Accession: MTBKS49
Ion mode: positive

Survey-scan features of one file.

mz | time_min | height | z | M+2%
734.079 | 4.91 | 3.8e2 | - | -
395.005 | 4.91 | 3.2e2 | - | -
703.145 | 4.91 | 3.2e2 | - | -
207.486 | 4.91 | 2.7e2 | - | -
721.057 | 4.91 | 1.6e2 | 1 | 69
379.040 | 4.92 | 4.1e2 | 1 | -
436.012 | 4.92 | 3.2e2 | 1 | -
435.021 | 4.92 | 2.3e2 | - | -
355.058 | 4.92 | 1.7e2 | - | -
207.412 | 4.92 | 1.6e2 | - | -
690.195 | 4.93 | 3.8e2 | - | -
350.111 | 4.94 | 1.3e3 | 1 | 9
160.041 | 4.94 | 3.6e2 | 1 | -
574.033 | 4.94 | 2.5e2 | 1 | 38
178.034 | 4.95 | 3.8e2 | 1 | 12
114.037 | 4.95 | 2.7e2 | - | -
573.268 | 5.00 | 3.9e2 | 1 | -
143.959 | 5.10 | 2.3e2 | - | -
520.023 | 5.23 | 2.9e2 | - | -
184.985 | 5.29 | 1.6e2 | 1 | -
575.174 | 5.37 | 3.3e2 | - | -
603.279 | 5.67 | 3.3e2 | 1 | -
649.284 | 5.67 | 2.0e2 | 1 | -
665.280 | 5.68 | 4.9e2 | 1 | 12
635.268 | 5.93 | 5.8e2 | 1 | 12
534.040 | 5.96 | 7.5e2 | 1 | 59
454.083 | 5.96 | 2.6e2 | 1 | 49
398.164 | 5.96 | 2.5e2 | 1 | -
236.110 | 5.97 | 4.6e2 | 1 | 12
325.103 | 5.97 | 2.7e2 | 1 | -
355.115 | 5.98 | 2.6e2 | 1 | -
325.106 | 5.98 | 2.5e2 | 1 | -
543.207 | 6.09 | 2.5e2 | 1 | -
342.261 | 6.24 | 2.3e2 | - | -
543.204 | 6.26 | 3.3e2 | 1 | -
397.039 | 6.32 | 6.6e2 | 1 | 42
525.194 | 6.32 | 2.2e2 | 1 | -
631.274 | 6.34 | 1.7e2 | - | -
693.276 | 6.35 | 2.7e2 | 1 | 14
397.038 | 6.57 | 2.8e2 | 1 | -
